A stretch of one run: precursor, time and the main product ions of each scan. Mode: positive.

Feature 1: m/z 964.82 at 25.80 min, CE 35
372.3287:33 745.3526:43 752.4276:43 854.3298:100 880.4787:10 947.3003:25

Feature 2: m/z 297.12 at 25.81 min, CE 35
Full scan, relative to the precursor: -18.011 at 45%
110.9657:3 185.0547:4 201.1091:3 225.0825:18 237.1902:6 242.9705:44 250.8914:20 261.1100:30 267.2465:5 278.1490:3 279.1003:100 279.9227:4 281.1216:9 288.2796:7

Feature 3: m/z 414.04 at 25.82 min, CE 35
294.0825:12 295.7882:4 301.2030:4 323.9885:100 348.1848:4 353.9474:9 360.0251:4 365.9571:12 369.3313:3 377.9298:6 384.0833:3 396.1944:34 402.4490:3 404.6913:9 405.6877:6

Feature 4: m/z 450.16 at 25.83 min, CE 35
270.2489:17 270.8950:9 305.9402:10 327.3220:7 360.2178:21 360.9094:8 384.7520:11 386.6688:8 390.7459:12 395.3136:10 396.3872:11 399.3427:9 404.3625:13 405.8287:8 407.1172:25 409.1472:7 410.8967:6 412.4731:7 414.2482:8 416.9226:26 424.2018:10 432.0177:100 432.9188:23 437.4646:27 438.3004:15 441.0587:24 442.7963:6 443.9999:43

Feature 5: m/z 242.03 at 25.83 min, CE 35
181.9824:13 196.1052:4 200.8363:100 214.1604:4 224.1034:11

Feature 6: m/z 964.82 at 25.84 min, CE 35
556.5295:17 828.6010:68 946.8155:100

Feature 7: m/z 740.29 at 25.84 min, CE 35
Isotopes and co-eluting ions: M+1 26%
304.7159:82 416.1652:34 560.0588:33 579.8066:100 679.3777:70 680.1104:44 686.9704:30 721.9766:10 734.6611:77

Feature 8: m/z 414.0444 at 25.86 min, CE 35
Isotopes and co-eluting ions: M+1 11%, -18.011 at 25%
294.0729:15 306.1245:4 324.0555:100 348.1243:4 354.0300:9 359.9160:3 365.3390:4 366.2164:6 377.7997:7 384.1353:3 395.9561:53 396.7775:4 402.2049:9 404.9215:17

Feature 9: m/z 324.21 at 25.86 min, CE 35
268.1431:100

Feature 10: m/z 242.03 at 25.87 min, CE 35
109.9675:6 129.1201:3 182.0394:100 195.0702:4 195.9751:8 200.8245:98 206.1195:12 214.0487:13 223.1158:16 224.2000:43 233.0964:3

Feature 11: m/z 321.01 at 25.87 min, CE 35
153.0746:15 156.8591:7 191.1074:12 195.0805:10 200.8963:15 206.9381:9 208.2315:8 215.2496:13 223.1483:9 231.1942:9 236.1501:9 243.2134:15 245.1610:8 252.8392:8 261.0543:6 273.2855:10 274.1039:8 275.0257:58 277.1223:12 278.2132:46 279.1850:39 283.2031:20 285.0657:12 293.3221:12 302.2938:89 303.1659:100 311.7910:40 314.1638:17

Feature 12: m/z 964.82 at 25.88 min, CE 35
395.6290:21 880.5411:45 946.6928:100

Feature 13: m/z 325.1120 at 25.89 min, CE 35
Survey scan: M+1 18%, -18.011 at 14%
144.9408:12 155.0488:4 162.9034:22 164.8209:4 212.2428:4 216.8937:6 224.0122:7 240.9247:3 244.0518:19 246.9528:8 252.8713:4 266.1240:3 268.1256:93 269.2615:100 270.9539:19 289.1370:31 297.0259:3 307.0610:70

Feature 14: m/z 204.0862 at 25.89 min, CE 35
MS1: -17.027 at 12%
83.9430:4 95.9705:11 113.9849:50 125.9533:50 127.0152:7 137.9497:19 143.9368:62 144.9846:12 149.8934:8 156.0484:22 162.9628:5 168.0177:100 173.9339:3 186.0159:70 187.0645:6

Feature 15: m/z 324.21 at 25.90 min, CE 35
268.1671:100

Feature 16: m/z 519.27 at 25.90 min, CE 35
357.3490:3 396.3116:69 411.3317:100 420.2407:11 429.3539:13 477.5035:9 492.4555:9 501.2811:45 510.2671:18

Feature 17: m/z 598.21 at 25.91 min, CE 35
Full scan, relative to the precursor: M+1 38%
250.2299:3 261.3263:3 271.0504:100 309.3537:5 382.1054:6 386.3004:4 417.3481:6 432.9195:44 435.1789:8 437.4168:3 453.9857:11 466.4679:3 474.4426:6 496.5762:12 506.8755:12 509.5173:7 526.1078:4 539.8355:10 543.4615:21 547.7415:5 553.2250:13 564.9603:11 570.5830:7 578.0768:9 579.5427:15 580.6498:7 587.3573:14 588.8408:30

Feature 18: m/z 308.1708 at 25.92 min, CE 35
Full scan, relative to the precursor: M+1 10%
166.0777:3 167.1745:6 195.0726:100 290.1775:4 291.1788:4

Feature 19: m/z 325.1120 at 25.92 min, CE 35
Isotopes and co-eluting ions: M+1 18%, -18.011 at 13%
145.1125:4 183.1925:5 183.8048:6 195.0538:7 203.0235:17 213.1245:6 217.1562:7 229.0340:6 234.9373:9 256.7653:3 258.8421:23 264.9872:9 268.2928:80 269.2264:100 270.9865:33 279.9366:3 289.0097:94 297.1784:4 307.1888:26 313.1876:7

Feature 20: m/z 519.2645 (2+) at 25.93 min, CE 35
357.3296:4 396.3513:70 411.2897:100 412.0153:4 420.3421:7 429.4114:14 477.2565:5 478.0611:3 492.2729:11 501.3189:48 510.3428:16 713.6049:6

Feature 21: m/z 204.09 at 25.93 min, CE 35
95.9602:12 113.9798:55 125.9798:32 126.8837:5 137.9177:21 143.9571:63 144.9560:11 149.9455:3 156.0635:20 167.9587:100 186.1181:55 187.0439:8

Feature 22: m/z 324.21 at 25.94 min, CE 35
268.2818:100

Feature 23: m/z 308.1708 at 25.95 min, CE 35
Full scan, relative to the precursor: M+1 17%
166.0614:5 167.1564:5 195.0645:100 290.0141:4 291.1753:5

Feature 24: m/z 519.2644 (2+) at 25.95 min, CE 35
357.3193:5 396.3127:56 402.3003:5 411.3268:100 420.3560:8 429.3501:15 492.4528:6 501.2808:47 510.3064:11 713.5982:5

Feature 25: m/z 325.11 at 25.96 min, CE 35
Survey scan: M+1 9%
212.1605:4 268.1505:100 269.1848:24 307.1755:4

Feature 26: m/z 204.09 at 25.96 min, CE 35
83.8928:4 95.9082:17 113.8945:57 125.9222:41 126.9296:7 137.9731:26 143.9260:61 144.9979:13 150.0759:6 155.9919:17 162.0405:6 163.0181:3 167.9912:100 186.0465:56 187.0502:9

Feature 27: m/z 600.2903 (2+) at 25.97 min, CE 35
492.3781:5 501.5918:4 510.2492:7 519.3868:8 540.2477:6 549.4549:7 558.3116:52 559.0690:3 564.4167:9 573.4731:100 581.3875:7 582.3979:36

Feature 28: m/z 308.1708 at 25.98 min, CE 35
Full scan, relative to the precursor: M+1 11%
166.0085:4 167.0445:6 177.0888:3 195.0828:100 290.2362:4 291.2051:10

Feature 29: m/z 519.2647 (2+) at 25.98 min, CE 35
357.3733:4 396.4595:57 402.4963:7 411.4740:100 420.3160:4 429.4794:14 438.4855:3 492.4923:5 501.3010:32 501.9145:15 510.2845:28 713.5895:5

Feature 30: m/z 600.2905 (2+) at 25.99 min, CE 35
477.3730:6 483.2223:3 492.2366:7 519.3336:6 549.4623:5 558.3881:47 559.0380:6 564.4019:19 573.4214:100 581.4586:10 582.3915:37 591.0045:5 755.0839:3

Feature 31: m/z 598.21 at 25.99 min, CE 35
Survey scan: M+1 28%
271.1516:100 388.1617:3 432.8907:9 537.7297:7 544.3679:16 548.6264:44 581.6320:15 587.5462:39 589.2114:12

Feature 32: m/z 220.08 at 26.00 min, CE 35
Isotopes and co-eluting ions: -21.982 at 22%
159.9785:100

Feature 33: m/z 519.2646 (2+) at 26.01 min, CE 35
357.2474:5 396.5049:64 402.3455:4 411.4709:100 420.3831:5 429.3901:11 492.3730:6 501.2977:48 501.9617:11 510.2753:29

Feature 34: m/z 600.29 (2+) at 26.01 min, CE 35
477.3943:6 483.2584:3 492.3146:8 524.4634:3 549.3040:7 554.5481:3 555.6213:4 558.3769:62 564.4632:26 565.1137:5 573.4097:100 581.4380:4 582.3662:51 586.7007:3 591.4407:4

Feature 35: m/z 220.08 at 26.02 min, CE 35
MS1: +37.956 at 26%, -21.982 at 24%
159.9875:100 199.0244:3 201.9872:3

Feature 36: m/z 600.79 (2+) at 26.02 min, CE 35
317.3816:5 477.5452:12 483.7041:5 492.5339:4 510.8817:4 519.3379:9 540.2276:3 549.2473:4 558.5750:69 559.8693:6 564.4213:12 573.5275:100 574.4775:6 582.4189:40 583.1837:6 591.3810:11 811.5695:6

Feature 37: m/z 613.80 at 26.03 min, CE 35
325.3232:7 451.2670:7 482.2004:9 490.7910:13 493.2089:7 505.1928:11 505.8690:13 506.6002:5 521.8882:5 532.7631:14 538.2092:9 541.0269:15 542.3386:7 555.6003:7 556.3163:6 557.0433:7 559.3269:25 563.5778:8 564.4166:9 565.3954:14 577.9850:18 581.9511:8 595.2581:100 596.3713:19 600.0141:9 601.0628:38 601.9826:5 604.4667:8

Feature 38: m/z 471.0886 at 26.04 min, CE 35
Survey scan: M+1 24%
201.1330:7 241.0073:5 268.0512:5 294.1559:6 309.0356:44 345.0454:8 350.6696:5 374.9309:5 378.2481:7 389.0307:6 400.3705:6 410.2399:35 411.0263:22 415.7617:12 416.4961:52 417.1176:9 422.2451:38 423.7511:13 430.0301:22 434.9629:11 438.9153:28 440.9196:6 448.2243:10 449.4292:13 452.3158:98 453.3390:21 458.3835:100 459.3887:28

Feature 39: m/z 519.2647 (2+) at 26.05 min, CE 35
357.5419:6 396.3309:49 396.9476:15 402.4825:3 411.4557:100 420.4301:8 429.5417:18 438.4614:4 477.4882:4 492.4418:7 501.4111:55 510.2847:35 713.5098:8

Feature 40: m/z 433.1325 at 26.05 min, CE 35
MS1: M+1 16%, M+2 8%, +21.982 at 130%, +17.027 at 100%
126.9499:7 195.1723:12 271.0351:49 288.8962:10 290.0531:5 336.8983:44 340.8910:17 350.1629:13 373.1557:69 385.1840:26 387.7348:18 391.7930:7 396.9389:100 403.2224:16 415.3465:29 419.0894:14 423.6703:41

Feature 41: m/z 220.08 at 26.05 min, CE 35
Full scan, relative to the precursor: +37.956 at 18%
159.9751:100 201.9482:4

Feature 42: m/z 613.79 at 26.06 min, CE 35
318.0479:7 328.1932:13 415.0060:3 418.4890:10 434.2360:7 452.4365:7 466.9891:7 470.1121:6 477.9091:6 483.8712:11 492.0868:22 505.1512:28 513.1195:8 523.4518:12 525.6914:27 533.3120:9 541.6704:24 544.3843:4 547.1406:11 552.6284:7 559.3246:14 577.3695:6 578.3715:4 584.8070:14 588.5971:5 595.6060:100 601.7387:4 604.7054:24

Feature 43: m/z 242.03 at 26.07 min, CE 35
181.9850:35 196.0679:6 200.9020:100 214.0527:16 224.1577:17

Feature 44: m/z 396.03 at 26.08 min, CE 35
233.9091:3 276.0938:18 306.0080:59 336.1656:8 348.0114:3 359.2980:3 359.9199:10 377.9305:100 387.1504:8

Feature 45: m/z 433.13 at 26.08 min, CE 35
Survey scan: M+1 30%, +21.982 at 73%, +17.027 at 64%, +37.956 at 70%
252.9706:12 254.9164:10 270.9553:100 288.8274:9 307.1335:4 312.9239:4 328.2292:5 333.7578:21 335.0426:5 336.7601:18 361.2182:9 362.1602:6 368.9703:4 370.2069:4 372.9074:6 384.3907:5 386.9589:21 391.7830:8 397.0932:38 402.9708:20 405.2160:11 406.3236:9 414.2288:11 415.1089:39 421.4181:24 424.4953:33 425.4168:11 426.6988:14

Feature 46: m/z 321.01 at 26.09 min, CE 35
172.1814:9 178.2127:9 188.9712:4 190.7843:7 195.1731:8 196.1946:7 204.8158:6 231.2103:18 236.9760:4 240.2038:9 241.2591:3 249.1636:11 254.0979:4 259.0901:7 261.2913:7 267.2772:9 274.7938:24 276.1973:12 277.1014:13 278.3353:24 279.9287:7 284.9111:10 291.0289:7 293.1858:12 299.3139:22 303.1339:100 311.2408:17 312.1924:4

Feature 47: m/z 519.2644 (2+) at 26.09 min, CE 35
357.8505:4 396.6233:58 397.4315:10 402.6674:3 411.7767:100 420.8932:4 429.6395:11 430.3455:3 438.5496:6 477.6302:4 492.6376:11 501.6866:48 502.3598:9 510.6321:47 713.5526:5 714.5598:4

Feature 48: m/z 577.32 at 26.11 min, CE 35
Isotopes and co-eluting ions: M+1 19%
371.2225:5 396.3515:5 397.3889:5 403.3049:5 414.4734:8 424.3509:55 426.6594:10 431.3411:5 432.4851:10 435.7562:7 442.1571:63 444.2756:7 460.2604:100 469.5668:9 477.3429:4 488.3798:5 498.8475:9 515.1101:6 523.1518:6 524.4797:7 525.2819:7 540.8585:12 541.5849:17 549.5526:14 555.3370:9 558.8314:61 564.1468:23 567.6161:18

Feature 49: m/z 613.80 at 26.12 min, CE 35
300.3729:8 363.1158:8 419.3658:12 433.3235:20 442.0399:13 450.0772:16 451.2197:8 452.6986:10 470.2878:14 490.9338:48 500.3517:26 505.2271:50 506.1491:40 516.2878:10 523.7679:15 529.7990:31 530.6619:33 559.5285:22 570.3964:15 575.7718:7 577.7247:24 583.5629:100 589.0639:73 594.9401:32 596.3913:7 601.0635:22 601.6675:46 603.9025:14

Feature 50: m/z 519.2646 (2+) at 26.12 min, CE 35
357.5330:5 396.2835:36 396.9701:53 402.5480:4 411.6326:100 412.3776:13 420.6263:8 429.3717:8 430.0012:14 438.4927:11 477.5594:6 492.6232:11 501.6076:78 502.3705:9 510.4740:72 511.4302:4 713.4620:3 714.3591:4

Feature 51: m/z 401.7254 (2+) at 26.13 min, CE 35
244.1805:49 281.2558:4 299.2878:72 310.9761:5 337.0622:3 378.2784:7 381.0883:5 392.6537:5 393.4060:6 474.4126:3 504.3172:100 505.2327:7 559.4158:80 560.6086:3 603.4537:4 656.2974:8

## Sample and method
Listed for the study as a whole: food metagenome, blank sample
Mass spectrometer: LTQ-FT (Thermo Fisher Scientific)
Sample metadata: food: Lactic acid bacteria beverages; organism: food metagenome
Project: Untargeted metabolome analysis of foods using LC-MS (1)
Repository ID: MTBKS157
